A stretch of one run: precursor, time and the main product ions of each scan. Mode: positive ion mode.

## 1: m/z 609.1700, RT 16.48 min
ProductMz  Rel. Int.
149.0449  144
163.0605  999
164.0601  119
165.0570  203
181.0713  191
225.0431  112
237.0795  398
238.0795  131
239.0760  156
281.0515  193
283.0488  119
299.0619  114
311.0982  167
313.0953  153

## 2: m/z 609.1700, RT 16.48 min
ProductMz  Rel. Int.
133.0421  75
163.0089  999
163.9675  193
165.0353  228
237.0939  930
238.1594  331
239.1700  481
311.1231  584
312.1642  394
313.1138  627
385.1003  435
386.1648  236
387.0838  682
431.1313  73

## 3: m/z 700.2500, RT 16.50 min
ProductMz  Rel. Int.
433.2445  203
460.2507  198
493.3436  198
518.4705  232
566.3582  294
576.6604  781
637.9219  206
639.2716  178
640.4713  999
641.5078  459
642.2963  244
665.3607  229
681.3248  302
683.4108  457

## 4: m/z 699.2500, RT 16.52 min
ProductMz  Rel. Int.
167.0400  122
249.1829  122
518.5844  533
537.4410  191
595.6830  144
600.4637  198
601.6244  168
612.5137  269
613.4951  162
638.6118  208
639.3386  935
640.5615  999
641.5623  122
682.5276  193

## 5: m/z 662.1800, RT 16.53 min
ProductMz  Rel. Int.
163.0607  10
237.0798  76
238.0808  66
239.0762  159
240.0770  70
241.0725  51
313.0956  12
315.0915  8
662.1835  999

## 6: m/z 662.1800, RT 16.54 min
ProductMz  Rel. Int.
239.0853  83
241.0521  50
612.2695  127
613.1058  999

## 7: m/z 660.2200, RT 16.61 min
ProductMz  Rel. Int.
163.0607  55
237.0794  866
238.0799  514
239.0759  999
240.0770  202
241.0719  148
312.0983  43
313.0950  87

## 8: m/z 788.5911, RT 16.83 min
ProductMz  Rel. Int.
184.0733  999

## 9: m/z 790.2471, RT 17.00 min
ProductMz  Rel. Int.
149.0448  201
184.0731  328
223.0637  140
225.0427  89
237.0795  765
266.9989  160
281.0510  377
285.0096  311
299.0615  292
341.0176  510
355.0701  999
359.0287  363
415.0368  97
429.0882  101

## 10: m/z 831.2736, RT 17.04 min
ProductMz  Rel. Int.
183.9918  999
185.0706  305
186.0852  67
281.0992  70
340.9552  48
355.0387  64
357.0999  48
503.0292  66
649.3704  46
711.0713  157
727.0426  120
741.0359  113
788.8207  42
815.5133  93

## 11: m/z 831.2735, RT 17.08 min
ProductMz  Rel. Int.
184.0869  999
185.1922  65
488.3893  104
489.4965  48
506.5529  72
507.6049  54
576.2936  45
770.4545  55
771.4949  330
772.5259  146
813.7369  92

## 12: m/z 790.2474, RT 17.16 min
ProductMz  Rel. Int.
149.0450  95
184.0735  999
223.0644  105
225.0435  61
237.0796  427
266.9992  101
281.0515  186
285.0106  160
299.0619  139
341.0175  292
355.0705  645
359.0282  182
415.0366  61
429.0901  52

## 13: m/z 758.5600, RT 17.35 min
ProductMz  Rel. Int.
183.9636  999
184.9413  285
185.9645  107

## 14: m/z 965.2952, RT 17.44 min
ProductMz  Rel. Int.
778.6130  203
802.5173  110
803.6146  153
828.5670  972
829.5635  999
835.6139  142
879.3500  334
880.4757  247
888.3411  170
905.4885  128
906.8058  132
907.5309  152
947.7709  420
948.7213  147

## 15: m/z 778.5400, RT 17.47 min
ProductMz  Rel. Int.
146.9819  517
573.4884  285
595.4705  999
719.4626  629
778.5368  384

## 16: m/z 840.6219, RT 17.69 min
ProductMz  Rel. Int.
655.6256  202
657.5369  133
658.2274  50
781.4352  229
782.5610  999

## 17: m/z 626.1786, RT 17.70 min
ProductMz  Rel. Int.
149.0450  84
163.0606  74
221.0846  185
237.0797  265
239.0952  58
266.9992  59
281.0515  168
285.0099  111
299.0620  113
355.0703  999
371.0652  67
400.9848  118
415.0372  91

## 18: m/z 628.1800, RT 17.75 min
ProductMz  Rel. Int.
163.0608  71
221.0844  142
223.0813  62
237.0797  228
238.0802  61
239.0773  90
281.0514  82
283.0484  85
341.3052  67
355.0704  620
356.0709  382
357.0680  999
417.0359  91
491.0551  68

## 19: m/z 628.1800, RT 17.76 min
ProductMz  Rel. Int.
237.0645  626
238.0913  208
239.0846  289
341.2871  518
342.3032  109
355.0717  620
356.0977  381
357.0823  999
373.0651  41
577.9638  100
579.0048  877
595.0927  284
610.0873  52
611.0979  370

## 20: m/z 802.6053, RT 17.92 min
ProductMz  Rel. Int.
104.1067  84
125.0013  64
146.9818  353
184.0734  999
336.1015  72
430.0276  58
496.8287  59
519.9361  65
619.4639  725
619.5257  461
659.1371  64
720.4566  106
743.4417  123
786.7213  72

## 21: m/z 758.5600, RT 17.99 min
ProductMz  Rel. Int.
184.0387  999
185.0218  261
186.0249  101

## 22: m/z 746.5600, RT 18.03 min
ProductMz  Rel. Int.
184.0274  999
185.0155  238
186.0441  83
362.3129  99
622.4879  133

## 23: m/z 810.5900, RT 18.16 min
ProductMz  Rel. Int.
184.0734  999
185.0769  235
186.0777  129

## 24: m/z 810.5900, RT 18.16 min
ProductMz  Rel. Int.
184.0172  999
185.0011  271
186.0361  114

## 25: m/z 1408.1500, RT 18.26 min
ProductMz  Rel. Int.
703.6334  999
704.6042  994
705.5645  212
718.5886  43
886.6219  571
887.6578  721
888.6344  161

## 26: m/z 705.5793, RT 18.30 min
ProductMz  Rel. Int.
184.0564  999
185.0527  232
186.0450  106
187.1034  41
689.6328  60

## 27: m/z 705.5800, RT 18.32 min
ProductMz  Rel. Int.
184.0734  999
185.0770  264
186.0778  106

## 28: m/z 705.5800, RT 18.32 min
ProductMz  Rel. Int.
184.0286  999
185.0354  288
186.0187  99
686.5212  72
687.5119  132

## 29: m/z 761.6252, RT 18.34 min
ProductMz  Rel. Int.
184.0580  569
463.0880  195
478.3570  363
502.3881  206
520.6315  139
599.5238  212
605.0272  124
610.1175  205
621.2263  176
633.9821  534
702.5933  201
703.6194  311
732.4097  444
743.5710  999

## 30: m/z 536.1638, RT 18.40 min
ProductMz  Rel. Int.
147.0657  144
149.0449  501
167.0556  62
221.0845  145
223.0639  106
239.0953  43
281.0514  999
299.0619  707
326.9660  133
341.0179  167
344.9768  158
359.0288  116
415.0372  558

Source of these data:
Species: Homo sapiens
MS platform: LTQ Velos ETD
Study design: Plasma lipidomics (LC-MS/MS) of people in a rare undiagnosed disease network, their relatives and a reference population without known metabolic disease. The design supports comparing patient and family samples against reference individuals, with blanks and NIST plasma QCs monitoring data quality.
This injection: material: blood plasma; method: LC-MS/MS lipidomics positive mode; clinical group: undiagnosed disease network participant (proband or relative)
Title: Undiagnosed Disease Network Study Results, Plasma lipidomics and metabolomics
